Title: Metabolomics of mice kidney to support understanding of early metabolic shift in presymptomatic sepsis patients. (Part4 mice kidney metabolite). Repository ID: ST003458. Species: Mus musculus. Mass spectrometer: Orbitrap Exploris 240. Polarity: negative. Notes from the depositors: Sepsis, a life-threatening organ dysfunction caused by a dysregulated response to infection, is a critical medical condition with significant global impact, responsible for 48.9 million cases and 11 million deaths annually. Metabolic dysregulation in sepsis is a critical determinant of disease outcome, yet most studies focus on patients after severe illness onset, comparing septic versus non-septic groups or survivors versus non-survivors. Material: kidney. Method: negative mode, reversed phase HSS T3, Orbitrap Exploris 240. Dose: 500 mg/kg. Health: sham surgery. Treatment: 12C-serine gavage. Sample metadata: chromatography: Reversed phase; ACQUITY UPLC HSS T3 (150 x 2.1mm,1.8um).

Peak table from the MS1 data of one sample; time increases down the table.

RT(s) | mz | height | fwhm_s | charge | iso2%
402 | 170.082 | 1.0e5 | 3 | - | -
402 | 342.088 | 1.0e5 | 3 | - | -
402 | 369.044 | 1.0e5 | 3 | - | -
402 | 411.085 | 9.6e4 | 3 | - | -
402 | 328.149 | 9.3e4 | 3 | - | -
402 | 572.256 | 8.3e4 | 3 | - | -
402 | 394.198 | 8.1e4 | 3 | - | -
402 | 489.027 | 7.6e4 | 3 | - | -
402 | 293.114 | 6.1e4 | 3 | - | -
402 | 371.041 | 5.9e4 | 3 | - | -
402 | 401.071 | 5.7e4 | 3 | - | -
402 | 287.179 | 4.7e4 | 3 | - | -
402 | 444.196 | 2.8e5 | 3 | - | -
402 | 574.383 | 2.5e5 | 3 | - | -
402 | 487.108 | 2.4e5 | 3 | - | -
402 | 373.115 | 1.4e5 | 3 | - | -
402 | 458.262 | 1.1e5 | 4 | - | -
402 | 572.307 | 9.9e4 | 3 | - | -
402 | 419.121 | 9.8e4 | 3 | - | -
402 | 283.084 | 9.4e4 | 3 | - | -
402 | 791.906 | 9.1e4 | 3 | - | -
402 | 503.179 | 8.7e4 | 3 | - | -
402 | 440.035 | 8.2e4 | 3 | - | -
402 | 259.028 | 4.8e4 | 3 | - | -
403 | 428.251 | 2.1e5 | 3 | - | -
403 | 334.123 | 1.3e5 | 4 | - | -
403 | 521.335 | 1.1e5 | 2 | - | -
403 | 530.247 | 8.6e4 | 3 | - | -
403 | 317.124 | 8.0e4 | 3 | - | -
403 | 321.156 | 6.2e4 | 2 | - | -
403 | 366.180 | 6.1e4 | 3 | - | -
403 | 542.245 | 6.0e4 | 3 | - | -
403 | 702.801 | 5.5e4 | 3 | - | -
403 | 627.298 | 5.4e4 | 3 | - | -
404 | 404.192 | 2.4e5 | 5 | 1 | -
404 | 373.209 | 1.7e5 | 3 | - | -
404 | 676.295 | 8.0e4 | 2 | - | -
404 | 487.202 | 6.9e4 | 3 | - | -
404 | 721.366 | 5.5e4 | 3 | - | -
404 | 371.230 | 2.7e5 | 3 | 1 | -
404 | 685.389 | 1.9e5 | 3 | 1 | 12
404 | 518.335 | 1.2e5 | 3 | - | -
404 | 285.171 | 1.0e5 | 3 | - | -
404 | 415.220 | 1.0e5 | 5 | - | -
404 | 797.417 | 8.7e4 | 3 | 1 | -
404 | 405.251 | 8.3e4 | 3 | - | -
404 | 573.327 | 6.6e4 | 3 | - | -
404 | 430.160 | 6.5e4 | 3 | - | -
404 | 451.197 | 5.2e4 | 3 | - | -
404 | 225.008 | 5.0e4 | 8 | - | -
405 | 259.130 | 2.4e5 | 3 | - | -
405 | 350.172 | 2.2e5 | 3 | - | -
405 | 364.188 | 2.0e5 | 5 | 1 | -
405 | 642.282 | 9.9e4 | 3 | - | -
405 | 452.238 | 9.1e4 | 3 | - | -
405 | 146.961 | 8.7e4 | 143 | - | -
405 | 207.012 | 7.9e4 | 3 | - | -
405 | 378.203 | 5.4e4 | 8 | - | -
406 | 243.135 | 3.1e5 | 3 | - | -
406 | 334.177 | 2.1e5 | 3 | 1 | -
406 | 492.197 | 1.7e5 | 3 | 1 | -
406 | 414.180 | 1.4e5 | 3 | - | -
406 | 401.240 | 1.1e5 | 4 | - | -
406 | 424.209 | 7.4e4 | 3 | 1 | -
406 | 598.300 | 7.3e4 | 2 | - | -
406 | 158.082 | 7.1e4 | 4 | - | -
406 | 320.162 | 7.0e4 | 3 | - | -
406 | 403.199 | 7.0e4 | 4 | - | -
406 | 374.222 | 6.9e4 | 3 | - | -
406 | 732.842 | 6.8e4 | 3 | 2 | -
406 | 384.250 | 6.1e4 | 3 | - | -
406 | 486.258 | 5.9e4 | 3 | - | -
406 | 441.199 | 5.5e4 | 3 | - | -
406 | 391.149 | 2.3e5 | 3 | - | -
406 | 412.049 | 2.2e5 | 3 | 1 | 37
406 | 345.143 | 1.4e5 | 3 | - | -
406 | 377.081 | 1.4e5 | 3 | - | -
406 | 687.351 | 1.3e5 | 3 | - | -
406 | 413.131 | 1.1e5 | 3 | - | -
406 | 367.052 | 8.2e4 | 3 | - | -
406 | 379.081 | 7.7e4 | 3 | - | -
406 | 537.187 | 7.3e4 | 3 | - | -
406 | 615.203 | 7.3e4 | 3 | - | -
406 | 656.367 | 7.2e4 | 3 | - | -
406 | 385.245 | 7.2e4 | 3 | - | -
406 | 168.989 | 6.8e4 | 3 | - | -
406 | 389.186 | 6.5e4 | 3 | - | -
406 | 478.212 | 6.2e4 | 5 | - | -
406 | 402.020 | 5.7e4 | 3 | - | -
406 | 362.133 | 5.3e4 | 3 | - | -
406 | 618.269 | 5.3e4 | 3 | - | -
406 | 372.214 | 4.7e4 | 3 | - | -
406 | 479.215 | 4.7e4 | 3 | - | -
407 | 533.223 | 2.3e5 | 3 | 1 | -
407 | 628.245 | 2.2e5 | 3 | - | -
407 | 612.337 | 1.4e5 | 3 | - | -
407 | 550.229 | 1.4e5 | 3 | - | -
407 | 685.426 | 1.4e5 | 3 | - | -
407 | 600.233 | 1.0e5 | 3 | - | -
407 | 560.258 | 9.8e4 | 3 | - | -
407 | 474.186 | 8.9e4 | 3 | - | -
407 | 465.236 | 8.7e4 | 3 | - | -
407 | 577.247 | 8.6e4 | 3 | - | -
407 | 522.216 | 7.8e4 | 3 | - | -
407 | 677.424 | 7.5e4 | 3 | - | -
407 | 419.230 | 7.3e4 | 4 | - | -
407 | 603.337 | 6.2e4 | 3 | - | -
407 | 500.237 | 6.1e4 | 3 | - | -
407 | 532.245 | 5.7e4 | 3 | - | -
408 | 455.207 | 1.3e5 | 3 | 1 | -
408 | 225.113 | 1.3e5 | 3 | - | -
408 | 321.095 | 1.2e5 | 3 | - | -
408 | 159.066 | 1.2e5 | 5 | - | -
408 | 115.076 | 8.7e4 | 4 | - | -
408 | 482.226 | 7.5e4 | 3 | - | -
408 | 762.395 | 6.2e4 | 3 | 2 | -
408 | 528.316 | 5.6e4 | 3 | - | -
408 | 835.469 | 5.5e4 | 3 | - | -
408 | 603.281 | 5.2e4 | 3 | - | -
408 | 812.490 | 4.8e4 | 3 | - | -
408 | 435.239 | 3.5e5 | 3 | 1 | 29
408 | 445.267 | 2.7e5 | 3 | - | -
408 | 399.261 | 2.3e5 | 6 | 1 | -
408 | 462.257 | 2.0e5 | 3 | 1 | -
408 | 314.172 | 1.5e5 | 3 | - | -
408 | 780.888 | 1.1e5 | 3 | 2 | -
408 | 344.219 | 9.3e4 | 3 | - | -
408 | 496.314 | 8.7e4 | 3 | - | -
408 | 506.212 | 8.3e4 | 3 | - | -
408 | 540.771 | 8.1e4 | 3 | - | -
408 | 428.165 | 6.9e4 | 3 | - | -
408 | 458.244 | 5.9e4 | 3 | - | -
408 | 179.035 | 4.9e4 | 3 | - | -
409 | 657.456 | 4.0e5 | 3 | - | -
409 | 364.201 | 3.6e5 | 3 | - | -
409 | 392.219 | 2.5e5 | 3 | 1 | -
409 | 391.220 | 2.2e5 | 3 | - | -
409 | 366.198 | 1.4e5 | 3 | - | -
409 | 378.167 | 1.3e5 | 3 | - | -
409 | 396.211 | 7.6e4 | 3 | - | -
409 | 798.914 | 7.1e4 | 3 | - | -
409 | 390.171 | 6.0e4 | 3 | - | -
409 | 387.207 | 5.4e4 | 3 | - | -
409 | 407.207 | 5.2e4 | 6 | - | -
409 | 192.067 | 4.9e4 | 3 | - | -
410 | 837.458 | 1.3e5 | 3 | 2 | -
410 | 503.251 | 1.1e5 | 3 | - | -
410 | 544.262 | 7.6e4 | 3 | - | -
410 | 491.288 | 7.0e4 | 3 | - | -
410 | 271.065 | 6.4e4 | 3 | - | -
410 | 499.289 | 5.9e4 | 3 | - | -
410 | 461.089 | 5.6e4 | 3 | - | -
410 | 606.388 | 2.7e5 | 3 | 1 | -
410 | 428.201 | 1.5e5 | 3 | - | -
410 | 439.235 | 1.3e5 | 3 | - | -
410 | 467.210 | 8.7e4 | 3 | 1 | -
410 | 387.225 | 6.2e4 | 4 | - | -
410 | 494.232 | 5.9e4 | 2 | - | -
410 | 605.301 | 5.8e4 | 2 | 2 | -
410 | 331.036 | 5.4e4 | 3 | - | -
411 | 204.070 | 3.3e5 | 3 | - | -
411 | 412.049 | 3.2e5 | 4 | - | -
411 | 646.349 | 2.2e5 | 3 | 2 | -
411 | 391.149 | 2.0e5 | 5 | 1 | -
411 | 396.160 | 1.9e5 | 3 | - | -
411 | 472.268 | 1.7e5 | 3 | - | -
411 | 592.372 | 1.6e5 | 3 | - | -
411 | 345.143 | 1.5e5 | 5 | - | -
411 | 499.239 | 1.4e5 | 3 | - | -
411 | 380.165 | 1.3e5 | 3 | - | -
411 | 545.226 | 1.3e5 | 3 | - | -
411 | 406.084 | 1.1e5 | 3 | - | -
411 | 413.131 | 1.0e5 | 5 | - | -
411 | 385.246 | 9.9e4 | 3 | - | -
411 | 247.119 | 9.5e4 | 3 | - | -
411 | 414.046 | 9.0e4 | 4 | - | -
411 | 663.409 | 8.7e4 | 2 | - | -
411 | 570.326 | 8.1e4 | 2 | - | -
411 | 654.236 | 8.0e4 | 3 | - | -
411 | 313.133 | 7.7e4 | 3 | - | -
411 | 170.082 | 7.3e4 | 3 | - | -
411 | 236.979 | 6.9e4 | 5 | - | -
411 | 437.217 | 6.3e4 | 5 | - | -
411 | 402.020 | 6.2e4 | 3 | - | -
411 | 431.250 | 6.2e4 | 5 | - | -
411 | 431.233 | 6.0e4 | 4 | - | -
411 | 477.239 | 6.0e4 | 3 | - | -
411 | 543.315 | 5.7e4 | 4 | - | -
411 | 788.359 | 5.6e4 | 3 | - | -
411 | 606.303 | 5.2e4 | 3 | - | -
411 | 420.083 | 5.0e4 | 3 | - | -
411 | 594.330 | 4.9e4 | 3 | - | -
411 | 418.084 | 4.8e4 | 4 | - | -
411 | 445.068 | 4.8e4 | 4 | - | -
411 | 184.098 | 4.7e4 | 3 | - | -
412 | 300.193 | 3.1e5 | 4 | - | -
412 | 401.241 | 2.6e5 | 3 | - | -
412 | 230.140 | 1.5e5 | 3 | - | -
412 | 578.356 | 1.1e5 | 3 | - | -
412 | 515.233 | 1.0e5 | 5 | - | -
412 | 421.223 | 7.2e4 | 5 | - | -
412 | 811.425 | 6.0e4 | 3 | - | -
412 | 470.299 | 3.5e5 | 4 | 1 | -
412 | 516.304 | 3.4e5 | 3 | - | -
412 | 533.294 | 2.6e5 | 3 | - | -
412 | 415.256 | 2.6e5 | 3 | 1 | -
412 | 748.462 | 2.2e5 | 3 | 1 | -
412 | 516.268 | 1.8e5 | 3 | 1 | -
412 | 340.224 | 1.7e5 | 3 | - | -
412 | 529.281 | 1.6e5 | 2 | 1 | -
412 | 377.081 | 1.4e5 | 5 | - | -
412 | 529.249 | 8.8e4 | 3 | - | -
412 | 394.198 | 6.6e4 | 3 | - | -
412 | 451.234 | 6.5e4 | 6 | - | -
412 | 384.170 | 5.8e4 | 5 | - | -
413 | 172.098 | 2.0e5 | 3 | - | -
413 | 167.035 | 1.1e5 | 3 | - | -
413 | 672.809 | 1.0e5 | 3 | 2 | -
413 | 662.375 | 9.7e4 | 3 | - | -
413 | 429.236 | 9.4e4 | 5 | - | -
413 | 347.134 | 5.9e4 | 5 | - | -
413 | 362.133 | 5.4e4 | 3 | - | -
413 | 525.254 | 5.2e4 | 3 | - | -
413 | 403.199 | 5.1e4 | 4 | - | -
413 | 585.326 | 5.0e4 | 3 | - | -
413 | 443.251 | 4.9e4 | 4 | - | -
414 | 357.214 | 3.3e5 | 4 | 1 | -
414 | 371.230 | 2.8e5 | 5 | - | -
414 | 189.077 | 2.0e5 | 3 | - | -
414 | 521.298 | 1.3e5 | 3 | - | -
414 | 584.236 | 1.0e5 | 3 | - | -
414 | 633.271 | 6.7e4 | 3 | - | -
414 | 217.108 | 6.1e4 | 3 | - | -
414 | 456.283 | 5.2e4 | 7 | - | -
414 | 572.294 | 5.1e4 | 3 | - | -
414 | 411.261 | 4.7e4 | 3 | - | -
414 | 243.135 | 2.3e5 | 3 | - | -
414 | 357.128 | 1.9e5 | 3 | - | -
414 | 722.345 | 1.4e5 | 3 | 2 | -
414 | 883.427 | 1.4e5 | 3 | 2 | -
414 | 198.114 | 1.1e5 | 3 | - | -
414 | 444.197 | 8.6e4 | 3 | - | -
414 | 501.197 | 6.5e4 | 3 | - | -
414 | 279.112 | 5.9e4 | 3 | - | -
414 | 760.926 | 5.9e4 | 3 | 2 | -
414 | 783.930 | 5.3e4 | 3 | - | -
414 | 387.204 | 4.8e4 | 3 | - | -
415 | 454.267 | 3.2e5 | 3 | 1 | -
415 | 528.341 | 2.7e5 | 3 | 1 | -
415 | 642.333 | 2.7e5 | 3 | 1 | -
415 | 564.317 | 2.5e5 | 3 | 1 | 32
415 | 591.336 | 1.5e5 | 3 | - | -
415 | 628.404 | 1.5e5 | 3 | - | -
415 | 574.346 | 1.5e5 | 3 | - | -
415 | 131.071 | 7.5e4 | 8 | - | -
416 | 626.353 | 2.5e5 | 3 | 1 | -
416 | 206.082 | 2.3e5 | 3 | - | -
416 | 740.345 | 2.2e5 | 3 | - | -
416 | 174.056 | 1.8e5 | 3 | - | -
416 | 372.214 | 1.7e5 | 6 | 1 | -
416 | 456.063 | 1.2e5 | 3 | - | -
416 | 392.183 | 1.0e5 | 3 | 1 | -
416 | 115.076 | 9.2e4 | 3 | - | -
416 | 648.292 | 8.6e4 | 3 | - | -
416 | 658.321 | 8.4e4 | 3 | - | -
416 | 651.317 | 8.4e4 | 3 | - | -
416 | 675.312 | 6.4e4 | 3 | - | -
416 | 214.108 | 6.1e4 | 3 | - | -
416 | 934.465 | 6.0e4 | 3 | - | -
416 | 348.193 | 3.5e5 | 3 | 1 | 11
416 | 405.214 | 2.5e5 | 4 | 1 | -
416 | 662.329 | 1.6e5 | 3 | - | -
416 | 689.348 | 1.2e5 | 3 | - | -
416 | 430.160 | 1.2e5 | 3 | - | -
416 | 529.249 | 9.4e4 | 3 | - | -
416 | 744.361 | 9.1e4 | 3 | 1 | -
416 | 340.224 | 8.8e4 | 3 | - | -
416 | 461.089 | 6.9e4 | 3 | - | -
416 | 784.889 | 6.8e4 | 2 | - | -
416 | 462.186 | 6.8e4 | 3 | - | -
416 | 474.189 | 5.6e4 | 5 | - | -
416 | 321.044 | 5.2e4 | 3 | - | -
416 | 372.233 | 4.7e4 | 5 | - | -
417 | 358.198 | 2.2e5 | 4 | 1 | 75
417 | 747.354 | 2.0e5 | 3 | 1 | -
417 | 406.198 | 1.7e5 | 3 | - | -
417 | 274.166 | 1.7e5 | 3 | - | -
417 | 547.239 | 9.9e4 | 3 | - | -
417 | 201.113 | 7.5e4 | 3 | - | -
417 | 762.385 | 5.4e4 | 3 | - | -
418 | 433.246 | 2.9e5 | 3 | 1 | -
418 | 653.801 | 2.2e5 | 3 | 2 | -
418 | 660.842 | 1.5e5 | 3 | 2 | -
418 | 384.175 | 1.3e5 | 3 | - | -
418 | 428.200 | 1.0e5 | 6 | - | -
418 | 839.421 | 8.8e4 | 3 | 2 | -
418 | 270.182 | 8.6e4 | 3 | - | -
418 | 333.178 | 7.3e4 | 3 | - | -
418 | 683.844 | 7.3e4 | 4 | 2 | -
418 | 306.159 | 6.2e4 | 3 | - | -
418 | 225.161 | 6.0e4 | 3 | - | -
418 | 712.849 | 6.0e4 | 3 | - | -
418 | 789.385 | 4.8e4 | 3 | - | -
418 | 378.203 | 4.2e5 | 3 | 1 | 7
418 | 429.236 | 2.1e5 | 3 | - | -
418 | 362.208 | 1.5e5 | 5 | - | -
418 | 433.192 | 1.3e5 | 3 | - | -
418 | 563.234 | 1.2e5 | 3 | - | -
418 | 492.196 | 1.2e5 | 2 | - | -
418 | 438.224 | 9.1e4 | 3 | - | -
418 | 506.213 | 7.5e4 | 4 | 1 | -
418 | 389.162 | 6.5e4 | 3 | - | -
418 | 660.336 | 6.5e4 | 3 | - | -
418 | 512.236 | 4.8e4 | 3 | - | -
418 | 497.335 | 4.8e4 | 3 | - | -
419 | 527.270 | 3.9e5 | 3 | 1 | -
419 | 459.283 | 3.2e5 | 3 | 1 | -
419 | 344.219 | 2.6e5 | 6 | 1 | -
419 | 449.255 | 2.4e5 | 3 | 1 | 33
419 | 364.188 | 1.9e5 | 3 | - | -
419 | 476.273 | 1.5e5 | 3 | 1 | -
419 | 867.458 | 1.3e5 | 3 | 1 | -
419 | 435.225 | 1.0e5 | 3 | - | -
419 | 245.096 | 9.9e4 | 3 | - | -
419 | 549.218 | 9.8e4 | 3 | - | -
419 | 242.140 | 8.1e4 | 3 | - | -
419 | 458.212 | 7.8e4 | 3 | - | -
419 | 471.202 | 7.4e4 | 3 | - | -
419 | 495.246 | 7.3e4 | 3 | - | -
419 | 717.411 | 7.3e4 | 3 | - | -
419 | 391.199 | 5.5e4 | 3 | - | -
419 | 740.414 | 5.5e4 | 3 | - | -
419 | 472.259 | 4.8e4 | 3 | - | -
420 | 413.277 | 3.0e5 | 4 | 1 | -
420 | 934.028 | 6.1e4 | 3 | - | -
420 | 752.335 | 3.3e5 | 3 | 2 | -
420 | 456.233 | 3.2e5 | 4 | 1 | -
420 | 334.177 | 1.9e5 | 3 | - | -
420 | 127.076 | 1.6e5 | 3 | - | -
420 | 318.192 | 1.5e5 | 3 | - | -
420 | 303.135 | 1.5e5 | 3 | - | -
420 | 199.043 | 1.5e5 | 3 | - | -
420 | 399.261 | 1.3e5 | 4 | 1 | -
420 | 676.317 | 1.3e5 | 3 | - | -
420 | 378.217 | 1.2e5 | 3 | - | -
420 | 726.405 | 1.1e5 | 3 | - | -
420 | 405.235 | 7.9e4 | 3 | - | -
420 | 196.025 | 7.2e4 | 3 | - | -
420 | 394.181 | 6.5e4 | 3 | - | -
420 | 401.220 | 6.0e4 | 3 | - | -
420 | 587.341 | 4.7e4 | 3 | - | -
421 | 350.151 | 1.9e5 | 3 | - | -
421 | 244.985 | 1.8e5 | 5 | - | -
421 | 429.272 | 1.2e5 | 3 | - | -
421 | 180.989 | 1.2e5 | 3 | - | -
421 | 529.249 | 1.0e5 | 3 | - | -
421 | 103.040 | 8.5e4 | 4 | - | -
421 | 451.234 | 7.1e4 | 3 | - | -
421 | 111.082 | 7.1e4 | 2 | - | -
421 | 189.077 | 5.6e4 | 3 | - | -
421 | 163.040 | 5.4e4 | 3 | - | -
422 | 406.234 | 9.5e4 | 7 | - | -
422 | 519.208 | 9.3e4 | 3 | - | -
422 | 443.288 | 8.4e4 | 4 | 1 | -
422 | 486.294 | 6.6e4 | 3 | - | -
422 | 137.024 | 6.4e4 | 4 | - | -
422 | 688.299 | 6.1e4 | 3 | - | -
422 | 600.286 | 6.1e4 | 3 | - | -
422 | 503.180 | 5.3e4 | 3 | - | -
422 | 261.134 | 9.7e4 | 3 | - | -
422 | 204.067 | 9.0e4 | 3 | - | -
422 | 441.191 | 6.8e4 | 3 | - | -
422 | 601.300 | 5.9e4 | 3 | - | -
422 | 241.054 | 5.2e4 | 3 | - | -
423 | 660.808 | 2.0e5 | 3 | 2 | -
423 | 488.205 | 1.8e5 | 3 | 1 | 15
423 | 410.189 | 8.3e4 | 3 | - | -
423 | 439.293 | 7.3e4 | 4 | - | -
423 | 255.052 | 6.7e4 | 7 | - | -
423 | 437.207 | 5.0e4 | 2 | - | -
424 | 376.224 | 1.3e5 | 6 | 1 | -
424 | 157.087 | 8.2e4 | 4 | - | -
424 | 686.842 | 5.6e4 | 3 | - | -
424 | 559.242 | 4.7e4 | 4 | - | -
424 | 217.108 | 1.6e5 | 4 | - | -
424 | 201.113 | 7.6e4 | 4 | - | -
424 | 182.989 | 6.7e4 | 10 | - | -
424 | 463.220 | 6.2e4 | 3 | - | -
424 | 497.335 | 6.2e4 | 3 | - | -
424 | 864.430 | 5.2e4 | 3 | - | -
425 | 405.214 | 1.8e5 | 3 | - | -
425 | 398.172 | 8.9e4 | 3 | - | -
425 | 514.325 | 8.0e4 | 3 | - | -
425 | 392.183 | 6.7e4 | 3 | - | -
425 | 285.080 | 6.0e4 | 3 | - | -
425 | 364.188 | 5.2e4 | 3 | - | -
426 | 255.087 | 1.0e5 | 3 | - | -
426 | 441.308 | 9.6e4 | 3 | - | -
426 | 348.193 | 8.9e4 | 3 | - | -
426 | 470.299 | 8.5e4 | 3 | - | -
